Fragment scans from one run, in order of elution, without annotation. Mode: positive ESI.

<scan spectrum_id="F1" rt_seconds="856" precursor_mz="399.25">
<moz>299.1793 199.0992 381.2793</moz>
<I>999 150 77</I>
</scan>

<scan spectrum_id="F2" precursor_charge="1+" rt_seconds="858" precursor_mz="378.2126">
<moz>360.1558 361.0988 99.0834 115.0865 248.1397 157.0038 97.1139 113.0585 123.1045 141.1147</moz>
<I>999 693 550 380 365 359 351 233 225 155</I>
</scan>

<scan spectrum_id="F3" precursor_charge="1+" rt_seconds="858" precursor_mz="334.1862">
<moz>317.1285 316.2368 169.1799 113.1274 115.1463 167.0921 171.1275 101.0589 99.0933 149.1480</moz>
<I>999 694 317 295 280 267 230 229 216 166</I>
</scan>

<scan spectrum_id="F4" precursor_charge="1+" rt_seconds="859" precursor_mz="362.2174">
<moz>345.1590 99.0370 97.0934 327.0892 113.0033 123.1348 157.0724 101.1322 302.2828 111.0931</moz>
<I>999 181 164 134 133 125 115 104 84 68</I>
</scan>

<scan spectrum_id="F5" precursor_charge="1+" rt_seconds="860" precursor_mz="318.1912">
<moz>301.1584 157.0427 99.0971 97.0660 283.1400 169.2007 243.1675 115.0542 113.0261 109.1098</moz>
<I>999 356 163 128 114 101 81 71 63 53</I>
</scan>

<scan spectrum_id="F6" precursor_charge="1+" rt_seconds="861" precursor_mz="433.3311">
<moz>275.0993 127.0955 289.1128 141.1494 85.1037 416.3627 415.3516 307.1429 293.1690 99.1297</moz>
<I>999 986 947 946 669 568 515 425 395 248</I>
</scan>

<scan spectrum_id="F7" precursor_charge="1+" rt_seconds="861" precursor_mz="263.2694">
<moz>132.1384</moz>
<I>999</I>
</scan>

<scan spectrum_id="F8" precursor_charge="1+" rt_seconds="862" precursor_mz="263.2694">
<moz>132.0992 245.1644</moz>
<I>999 208</I>
</scan>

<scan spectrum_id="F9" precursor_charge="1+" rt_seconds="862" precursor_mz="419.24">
<moz>275.1114 401.2896 127.0811 402.2489 149.0665 359.2142 363.2640 293.3026 85.0984 361.3380</moz>
<I>999 811 549 363 196 182 161 156 137 121</I>
</scan>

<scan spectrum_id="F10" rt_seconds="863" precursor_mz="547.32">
<moz>529.4537 530.4449 417.2151 528.7249 487.4445 489.2755 512.3696 459.2917 503.2963 511.2086</moz>
<I>999 673 360 245 213 212 162 118 117 103</I>
</scan>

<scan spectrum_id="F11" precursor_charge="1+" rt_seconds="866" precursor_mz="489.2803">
<moz>471.2528 480.8796 472.2335 328.2518 327.3162 429.4366 431.3918 377.1325 359.3587 445.3096</moz>
<I>999 813 560 506 231 192 139 138 131 125</I>
</scan>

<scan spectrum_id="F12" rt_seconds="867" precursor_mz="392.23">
<moz>149.0429 280.1967 374.2474 375.2891 279.0808 150.0889 113.0865 157.1195 357.1631 99.0775</moz>
<I>999 906 717 683 501 500 387 234 232 223</I>
</scan>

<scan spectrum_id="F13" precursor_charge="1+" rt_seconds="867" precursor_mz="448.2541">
<moz>431.2324 430.3744 318.2567 413.0367 169.1002 290.2216 289.1773 113.0508 371.3136 157.1823</moz>
<I>999 549 356 283 230 207 183 179 178 162</I>
</scan>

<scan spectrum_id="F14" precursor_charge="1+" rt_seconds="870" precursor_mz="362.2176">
<moz>345.2770 99.1129 97.0530 113.0460 157.0793 123.1383 101.0180 327.1581 232.2089 115.0135</moz>
<I>999 180 176 151 114 97 95 91 84 84</I>
</scan>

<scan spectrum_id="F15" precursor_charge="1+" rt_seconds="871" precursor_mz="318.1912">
<moz>301.1580 157.0664 99.0541 300.2469 97.0647 283.2140 169.1651 113.0537 243.1332 115.0706</moz>
<I>999 397 185 137 121 106 101 81 69 48</I>
</scan>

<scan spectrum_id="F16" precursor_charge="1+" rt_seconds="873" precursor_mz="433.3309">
<moz>289.1103 275.0882 141.1055 127.0844 433.3305 415.2864 416.3502 293.1818 307.2568 99.0965</moz>
<I>999 825 800 750 502 373 276 259 194 174</I>
</scan>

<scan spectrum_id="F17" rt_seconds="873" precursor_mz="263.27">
<moz>132.1383 245.1536</moz>
<I>999 52</I>
</scan>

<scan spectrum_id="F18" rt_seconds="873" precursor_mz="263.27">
<moz>132.1564 245.1612</moz>
<I>999 216</I>
</scan>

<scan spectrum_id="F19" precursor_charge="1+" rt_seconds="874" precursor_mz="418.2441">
<moz>401.2967 275.2102 127.1029 402.2436 149.0777 293.1887 363.3200 359.2148 289.1273 373.2389</moz>
<I>999 840 432 410 280 212 180 134 117 100</I>
</scan>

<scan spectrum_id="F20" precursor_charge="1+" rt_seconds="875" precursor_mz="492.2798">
<moz>474.3998 475.2369 362.2222 473.3228 447.4020 432.2559 483.5794 157.0530 123.1130 112.9902</moz>
<I>999 857 463 362 294 266 208 192 172 160</I>
</scan>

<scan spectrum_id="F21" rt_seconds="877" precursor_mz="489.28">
<moz>471.2838 480.7946 472.3658 328.3433 359.0734 401.1791 429.2684 317.2355 453.2792 377.0670</moz>
<I>999 582 459 163 160 151 151 128 123 120</I>
</scan>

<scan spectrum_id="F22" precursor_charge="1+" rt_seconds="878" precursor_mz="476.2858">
<moz>459.3867 460.4013 417.2734 458.5415 419.3488 431.3430 441.4618 347.2960 468.7413 389.2654</moz>
<I>999 529 215 142 120 101 95 93 79 74</I>
</scan>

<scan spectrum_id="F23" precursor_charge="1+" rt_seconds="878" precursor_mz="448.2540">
<moz>431.2835 141.1556 430.4016 318.2066 290.2436 169.1298 413.2893 289.2098 371.1162 308.2590</moz>
<I>999 648 521 413 392 289 253 252 220 201</I>
</scan>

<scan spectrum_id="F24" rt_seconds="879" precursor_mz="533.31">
<moz>515.3672 524.9469 516.3439 473.3167 403.3820 475.2431 498.3533 445.4227 459.4006 497.5108</moz>
<I>999 758 429 270 257 255 165 115 99 92</I>
</scan>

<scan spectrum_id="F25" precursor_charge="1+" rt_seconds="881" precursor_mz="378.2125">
<moz>360.1400 361.2725 99.0507 115.0688 113.1317 97.1035 157.0448 248.2041 111.0579 101.0221</moz>
<I>999 825 623 515 510 388 358 341 279 227</I>
</scan>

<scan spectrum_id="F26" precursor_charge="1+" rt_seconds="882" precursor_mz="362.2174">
<moz>345.1853 344.2617 113.1409 97.0618 327.2112 115.1471 111.0432 302.1594 157.0644 123.1226</moz>
<I>999 277 162 141 104 91 88 84 83 76</I>
</scan>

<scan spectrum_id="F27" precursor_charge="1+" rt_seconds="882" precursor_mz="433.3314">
<moz>275.0746 289.1218 141.0905 127.1279 85.1113 416.2680 415.3184 293.1822 307.2173 149.0401</moz>
<I>999 883 830 779 421 334 300 228 196 118</I>
</scan>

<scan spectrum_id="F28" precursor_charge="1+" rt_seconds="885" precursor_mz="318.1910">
<moz>301.1118 157.0306 99.0660 97.0557 300.3260 283.1055 169.0761 113.0435 243.0943 115.0590</moz>
<I>999 353 219 147 139 102 96 83 70 66</I>
</scan>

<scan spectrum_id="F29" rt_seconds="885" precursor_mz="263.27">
<moz>132.1384 245.1535</moz>
<I>999 62</I>
</scan>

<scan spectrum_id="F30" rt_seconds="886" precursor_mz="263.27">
<moz>132.0927 245.1059</moz>
<I>999 214</I>
</scan>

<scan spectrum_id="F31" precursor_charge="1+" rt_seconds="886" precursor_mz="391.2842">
<moz>148.9969 280.1476 375.1852 374.2470 150.0168 279.1596 113.0967 357.2532 262.2075 114.0837</moz>
<I>999 942 597 581 509 480 439 282 238 224</I>
</scan>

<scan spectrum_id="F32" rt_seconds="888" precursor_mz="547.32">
<moz>529.4408 530.3612 417.2772 489.2625 487.3127 459.3541 512.2859 528.4333 511.2965 538.9995</moz>
<I>999 594 298 251 251 186 144 123 112 100</I>
</scan>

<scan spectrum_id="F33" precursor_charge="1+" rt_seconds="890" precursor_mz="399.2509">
<moz>299.1706 199.0535 381.2953</moz>
<I>999 148 76</I>
</scan>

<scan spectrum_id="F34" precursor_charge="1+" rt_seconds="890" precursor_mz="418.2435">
<moz>401.2596 275.1000 127.0798 402.3235 149.0619 293.2094 363.1278 359.1927 361.1274 383.2244</moz>
<I>999 927 479 310 285 231 227 182 157 129</I>
</scan>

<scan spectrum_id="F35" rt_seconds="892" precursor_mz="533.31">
<moz>515.4730 524.8535 516.3920 473.3413 475.4158 445.4015 403.2404 514.7877 498.3033 343.3213</moz>
<I>999 698 353 305 202 183 177 163 116 110</I>
</scan>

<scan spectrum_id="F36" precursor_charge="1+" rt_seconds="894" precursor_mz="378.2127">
<moz>360.2444 361.1683 99.1230 113.1281 248.1242 97.0726 101.1176 157.0866 141.1012 123.0145</moz>
<I>999 846 612 431 397 392 360 345 314 293</I>
</scan>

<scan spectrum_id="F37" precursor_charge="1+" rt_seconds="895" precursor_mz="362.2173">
<moz>345.1344 344.1061 99.0609 113.0813 157.1281 115.1463 100.9916 111.1498 215.1349 327.2671</moz>
<I>999 352 152 135 126 123 88 83 68 65</I>
</scan>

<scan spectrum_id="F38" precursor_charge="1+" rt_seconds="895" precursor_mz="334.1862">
<moz>317.1674 316.2477 101.0619 274.2374 115.1050 169.0868 97.0673 157.1294 113.0326 171.2102</moz>
<I>999 994 454 305 278 257 249 247 246 242</I>
</scan>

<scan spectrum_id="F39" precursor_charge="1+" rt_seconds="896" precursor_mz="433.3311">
<moz>275.0434 289.1204 141.0930 127.1249 415.3581 85.0907 416.2898 307.2918 293.2246 149.0707</moz>
<I>999 904 729 525 380 375 343 201 189 104</I>
</scan>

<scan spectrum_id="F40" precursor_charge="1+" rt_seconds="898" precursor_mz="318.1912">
<moz>301.1630 157.1476 99.0424 283.2518 169.0847 97.0844 243.2329 115.0853 113.1068 109.0890</moz>
<I>999 361 183 121 119 118 75 69 69 67</I>
</scan>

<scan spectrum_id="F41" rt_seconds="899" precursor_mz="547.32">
<moz>529.4449 530.3243 417.3348 487.2896 489.3429 528.5516 459.3885 473.3454 512.4070 347.2736</moz>
<I>999 737 312 279 220 214 155 116 116 98</I>
</scan>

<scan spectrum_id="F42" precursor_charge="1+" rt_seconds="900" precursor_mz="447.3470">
<moz>141.0857 308.1719 290.1483 307.1790 431.2243 142.1449 289.1355 85.1118 99.0776 430.4792</moz>
<I>999 751 626 570 567 539 517 386 343 314</I>
</scan>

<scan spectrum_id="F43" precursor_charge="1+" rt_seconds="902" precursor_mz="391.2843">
<moz>149.0719 280.1420 375.1862 374.2382 279.1392 150.0005 166.9719 357.2852 97.1136 262.2362</moz>
<I>999 792 519 478 427 359 183 158 138 137</I>
</scan>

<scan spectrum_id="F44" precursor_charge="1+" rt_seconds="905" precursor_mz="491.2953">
<moz>473.2723 474.2981 431.2658 403.3841 361.2766 445.4741 455.3282 391.2252 482.7756 433.3683</moz>
<I>999 290 224 177 123 117 115 103 98 90</I>
</scan>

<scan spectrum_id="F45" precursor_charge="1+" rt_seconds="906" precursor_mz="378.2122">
<moz>360.2686 361.1835 99.0851 115.0027 97.0469 113.0757 123.1153 248.2118 157.1508 343.2489</moz>
<I>999 862 625 559 523 451 431 408 314 211</I>
</scan>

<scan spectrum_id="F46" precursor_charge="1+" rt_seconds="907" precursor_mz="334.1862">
<moz>317.2691 316.2616 101.1186 97.0834 109.0681 169.2042 115.0690 113.0649 123.1522 149.1252</moz>
<I>999 660 344 294 293 258 248 219 192 185</I>
</scan>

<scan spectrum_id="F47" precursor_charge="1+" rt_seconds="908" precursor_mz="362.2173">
<moz>345.2491 344.3738 157.1357 99.0269 97.0913 113.1154 101.0810 327.2846 181.1551 123.0774</moz>
<I>999 312 185 182 165 138 133 116 109 92</I>
</scan>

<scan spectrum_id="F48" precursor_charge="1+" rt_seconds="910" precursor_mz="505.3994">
<moz>505.4037 487.3861 488.3176 445.3448 497.4160 447.3513 417.2766 469.2906 470.3938 332.3109</moz>
<I>999 463 203 92 69 58 55 46 45 43</I>
</scan>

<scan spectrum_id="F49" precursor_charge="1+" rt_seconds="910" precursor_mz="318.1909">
<moz>301.1466 157.0359 99.0512 300.3082 97.0571 283.0344 169.0767 243.0434 113.0597 109.1503</moz>
<I>999 396 204 134 128 119 116 82 78 70</I>
</scan>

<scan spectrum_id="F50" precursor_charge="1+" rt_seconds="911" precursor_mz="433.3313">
<moz>289.0970 275.1305 141.1162 415.3738 416.2589 85.0875 149.0909 293.2544 307.2803 99.0975</moz>
<I>999 887 567 472 453 293 263 186 183 174</I>
</scan>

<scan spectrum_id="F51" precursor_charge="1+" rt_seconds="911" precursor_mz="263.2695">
<moz>132.1384 245.1533</moz>
<I>999 52</I>
</scan>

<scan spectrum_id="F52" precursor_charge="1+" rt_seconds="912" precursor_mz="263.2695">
<moz>132.1364 245.1725</moz>
<I>999 208</I>
</scan>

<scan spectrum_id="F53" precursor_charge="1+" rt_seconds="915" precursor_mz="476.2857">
<moz>459.3621 460.3284 417.0976 419.3219 458.3224 441.3525 347.3011 415.4263 389.2794 442.3403</moz>
<I>999 587 207 156 123 106 101 84 74 73</I>
</scan>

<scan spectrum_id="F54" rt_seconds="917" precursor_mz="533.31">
<moz>515.3662 524.8770 516.2750 473.2786 403.3242 475.2920 445.3009 514.6849 497.4070 343.1568</moz>
<I>999 662 399 308 206 198 189 137 122 119</I>
</scan>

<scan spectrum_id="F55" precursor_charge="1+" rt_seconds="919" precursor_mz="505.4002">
<moz>487.3647 488.4124 445.3906 469.3463 496.6522 470.2240 431.3861 459.4253 291.1348 447.2852</moz>
<I>999 364 203 199 149 118 93 90 90 89</I>
</scan>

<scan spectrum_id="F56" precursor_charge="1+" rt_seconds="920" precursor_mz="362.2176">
<moz>345.1691 99.0221 112.9828 97.0564 115.1570 101.1162 215.0635 157.1329 302.2330 123.1260</moz>
<I>999 181 160 146 110 108 105 92 78 78</I>
</scan>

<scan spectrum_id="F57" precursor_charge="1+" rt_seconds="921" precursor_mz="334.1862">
<moz>317.1196 316.1501 171.0696 101.0935 115.0699 97.1176 169.1129 149.1453 215.2005 274.2372</moz>
<I>999 671 312 294 278 277 239 224 186 149</I>
</scan>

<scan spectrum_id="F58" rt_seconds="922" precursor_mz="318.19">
<moz>301.1293 157.0423 99.0835 300.1409 283.1363 169.1818 113.0440 243.0481 115.0236 101.1126</moz>
<I>999 360 201 120 105 105 104 95 72 62</I>
</scan>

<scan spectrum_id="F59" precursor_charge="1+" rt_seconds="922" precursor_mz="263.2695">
<moz>132.1384 245.1534</moz>
<I>999 50</I>
</scan>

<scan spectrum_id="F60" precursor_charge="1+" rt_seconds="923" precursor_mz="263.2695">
<moz>132.1124 245.1771</moz>
<I>999 208</I>
</scan>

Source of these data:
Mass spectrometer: LTQ Velos ETD
Method: LC-MS/MS lipidomics, positive mode
Run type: blank
Title: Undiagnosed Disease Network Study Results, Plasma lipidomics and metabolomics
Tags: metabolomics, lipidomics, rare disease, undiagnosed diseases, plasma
